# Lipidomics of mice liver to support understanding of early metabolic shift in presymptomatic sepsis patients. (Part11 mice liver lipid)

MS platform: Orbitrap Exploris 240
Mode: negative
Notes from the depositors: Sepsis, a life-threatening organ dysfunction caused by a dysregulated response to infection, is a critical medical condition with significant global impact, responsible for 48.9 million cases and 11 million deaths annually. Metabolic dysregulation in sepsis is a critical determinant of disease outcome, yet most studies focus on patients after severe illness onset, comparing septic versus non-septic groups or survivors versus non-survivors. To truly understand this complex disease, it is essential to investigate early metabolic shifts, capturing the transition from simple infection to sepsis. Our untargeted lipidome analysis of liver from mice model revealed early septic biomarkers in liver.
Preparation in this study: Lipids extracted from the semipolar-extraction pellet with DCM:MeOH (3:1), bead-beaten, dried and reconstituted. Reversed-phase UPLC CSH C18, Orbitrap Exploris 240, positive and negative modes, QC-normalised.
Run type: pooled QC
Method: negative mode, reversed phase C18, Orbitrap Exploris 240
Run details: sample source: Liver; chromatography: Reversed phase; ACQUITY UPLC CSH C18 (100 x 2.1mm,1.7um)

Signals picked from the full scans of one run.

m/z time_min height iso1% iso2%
929.132 5.41 8.3e4 87 -
803.105 5.41 7.7e4 - -
834.097 5.42 1.1e5 45 34
956.151 5.42 8.4e4 93 85
905.602 5.46 7.5e4 - -
943.495 5.49 1.1e5 - -
832.512 5.51 1.8e5 - -
798.528 5.51 1.1e5 39 -
735.521 5.51 8.6e4 - -
925.506 5.52 2.6e5 62 -
806.135 5.53 2.6e5 66 54
878.032 5.53 2.2e5 89 104
987.475 5.53 1.5e5 56 23
993.492 5.53 9.7e4 - -
1055.462 5.53 9.6e4 54 28
857.131 5.55 4.7e5 76 -
779.115 5.55 3.0e5 68 89
793.503 5.55 1.2e5 61 -
888.061 5.55 1.0e5 88 54
870.001 5.55 9.9e4 59 49
868.003 5.55 8.4e4 74 -
908.581 5.56 2.8e5 55 21
736.491 5.61 9.7e4 46 -
1208.481 5.63 7.4e4 - -
246.965 5.64 8.2e4 - -
768.497 5.66 3.3e5 64 17
1007.149 5.66 2.1e5 83 104
956.151 5.66 1.1e5 - -
1062.481 5.66 9.3e4 60 -
930.133 5.66 8.3e4 - -
988.540 5.66 7.7e4 - -
1078.524 5.66 7.7e4 - -
1026.508 5.66 7.4e4 60 -
1004.518 5.67 4.0e5 61 24
864.531 5.67 2.7e5 55 42
1010.534 5.67 2.6e5 63 19
1072.505 5.67 2.6e5 58 24
254.957 5.67 1.8e5 - -
932.518 5.67 1.5e5 53 46
1140.493 5.67 1.3e5 57 29
957.152 5.67 1.2e5 68 49
1000.506 5.67 1.0e5 50 49
1134.475 5.67 9.4e4 61 -
203.082 5.67 8.8e4 - -
608.331 5.67 8.4e4 - -
1081.475 5.67 7.6e4 41 -
852.576 5.68 1.7e5 41 -
306.937 5.68 1.6e5 - -
926.521 5.68 1.6e5 44 24
805.104 5.68 1.4e5 61 -
994.492 5.68 1.0e5 56 -
951.521 5.69 1.8e5 57 -
491.359 5.69 1.2e5 33 -
891.550 5.69 1.1e5 - -
504.135 5.69 1.0e5 36 -
958.521 5.69 1.0e5 89 -
1202.464 5.69 9.5e4 46 -
729.178 5.69 8.1e4 - -
203.074 5.69 8.0e4 - -
804.479 5.70 3.4e5 52 23
228.960 5.70 2.1e5 - -
934.437 5.70 1.9e5 45 -
274.960 5.70 1.3e5 - -
872.466 5.70 1.2e5 45 -
850.480 5.70 1.0e5 51 -
898.464 5.70 9.0e4 49 -
1002.426 5.70 8.6e4 38 -
790.145 5.70 7.9e4 72 -
543.224 5.70 7.9e4 - -
467.190 5.70 7.8e4 - -
840.456 5.70 7.7e4 58 -
257.955 5.70 7.4e4 - -
219.845 5.71 4.8e5 - -
866.449 5.71 2.6e5 56 17
502.137 5.71 1.6e5 - -
857.131 5.71 1.1e5 71 -
494.106 5.71 9.9e4 - -
1013.491 5.71 9.9e4 77 -
789.144 5.71 9.6e4 - -
890.450 5.71 9.4e4 - -
1019.504 5.71 7.6e4 66 -
880.464 5.71 7.5e4 - -
221.842 5.72 3.1e5 - -
828.479 5.72 1.3e5 52 -
239.949 5.72 1.3e5 - -
848.040 5.72 1.1e5 - -
263.889 5.72 1.0e5 - -
850.039 5.72 9.3e4 - -
901.505 5.72 8.8e4 - -
824.544 5.73 4.8e5 54 19
810.507 5.73 3.2e5 54 18
492.109 5.73 1.1e5 - -
863.162 5.73 9.5e4 84 82
829.115 5.74 4.1e5 62 56
774.529 5.74 3.1e5 42 16
859.110 5.74 8.6e4 - -
257.819 5.75 1.3e5 - -
840.009 5.76 7.4e4 40 -
205.840 5.78 2.4e5 - -
255.822 5.78 1.4e5 - -
916.531 5.79 8.6e4 55 -
933.128 5.80 7.8e4 50 50
804.106 5.81 1.5e5 - -
805.104 5.81 1.3e5 55 33
956.150 5.81 1.2e5 - -
907.535 5.81 8.2e4 67 -
803.105 5.82 1.8e5 - -
929.132 5.82 1.2e5 88 104
1028.049 5.82 9.8e4 92 106
893.155 5.83 4.7e5 90 79
1009.124 5.83 3.7e5 86 78
1007.148 5.84 1.9e5 86 -
957.151 5.84 8.3e4 96 -
769.148 5.87 4.1e5 57 44
778.044 5.87 1.1e5 63 87
742.547 5.88 2.0e5 51 -
758.497 5.92 3.5e5 49 -
867.539 5.92 2.3e5 - -
765.576 5.92 1.2e5 51 -
836.544 5.93 3.1e5 51 17
868.003 5.95 2.2e5 67 86
871.002 5.95 1.9e5 71 30
868.536 5.95 1.9e5 40 -
769.501 5.95 1.5e5 52 -
878.032 5.96 3.7e5 79 86
831.112 5.96 1.1e5 - -
832.113 5.96 9.5e4 - -
833.110 5.96 9.2e4 63 -
905.114 5.96 7.9e4 61 46
418.894 5.96 7.3e4 - -
806.135 5.97 3.6e5 - -
807.135 5.97 3.1e5 65 36
802.121 5.97 1.1e5 75 -
833.517 5.98 1.2e5 57 -
930.502 5.98 1.1e5 32 -
888.062 5.98 1.0e5 - -
362.934 5.98 8.3e4 - -
889.063 5.99 9.6e4 - -
866.507 5.99 9.3e4 - -
938.507 6.01 2.6e5 - -
798.521 6.01 1.8e5 44 -
860.510 6.01 1.1e5 61 -
252.997 6.02 2.5e5 - -
1006.494 6.02 1.8e5 58 -
944.524 6.02 1.6e5 59 -
271.007 6.03 2.0e5 - -
1074.483 6.03 8.5e4 - -
535.289 6.03 7.3e4 - -
1084.663 6.04 1.3e5 - -
465.247 6.04 1.2e5 - -
955.121 6.04 9.0e4 - -
953.122 6.04 7.7e4 - -
954.122 6.04 7.5e4 - -
764.523 6.04 7.5e4 62 -
923.485 6.04 7.5e4 - -
939.511 6.05 1.4e5 - -
222.985 6.05 8.9e4 - -
494.245 6.06 3.0e5 20 -
986.534 6.06 2.9e5 52 -
984.453 6.06 1.9e5 64 -
722.146 6.06 1.5e5 - -
982.523 6.06 1.2e5 - -
884.537 6.06 1.1e5 - -
1038.477 6.06 8.6e4 - -
906.451 6.06 8.3e4 - -
948.482 6.06 8.0e4 - -
212.947 6.06 7.6e4 - -
746.169 6.07 3.3e5 63 57
840.531 6.07 3.2e5 73 45
900.575 6.07 2.2e5 48 -
902.523 6.07 1.8e5 59 -
922.482 6.07 1.6e5 - -
1116.492 6.07 1.5e5 - -
893.534 6.07 1.3e5 - -
844.466 6.07 1.1e5 50 -
817.150 6.07 1.1e5 76 -
1052.439 6.07 1.0e5 - -
870.469 6.07 7.6e4 74 -
215.868 6.08 4.8e5 - -
217.866 6.08 3.8e5 - -
916.465 6.08 2.8e5 55 -
229.921 6.08 2.7e5 - -
231.932 6.08 2.5e5 - -
229.874 6.08 2.4e5 - -
866.069 6.08 1.8e5 53 -
864.071 6.08 1.8e5 - -
231.918 6.08 1.7e5 - -
865.071 6.08 1.7e5 - -
874.099 6.08 1.6e5 - -
512.166 6.08 1.5e5 - -
856.040 6.08 1.3e5 - -
212.911 6.08 1.2e5 - -
209.834 6.08 9.6e4 - -
1048.505 6.09 3.1e5 56 -
853.572 6.09 3.1e5 - -
721.147 6.09 2.7e5 - -
719.149 6.09 2.5e5 - -
883.534 6.09 2.3e5 - -
593.122 6.09 2.2e5 - -
720.150 6.09 2.2e5 - -
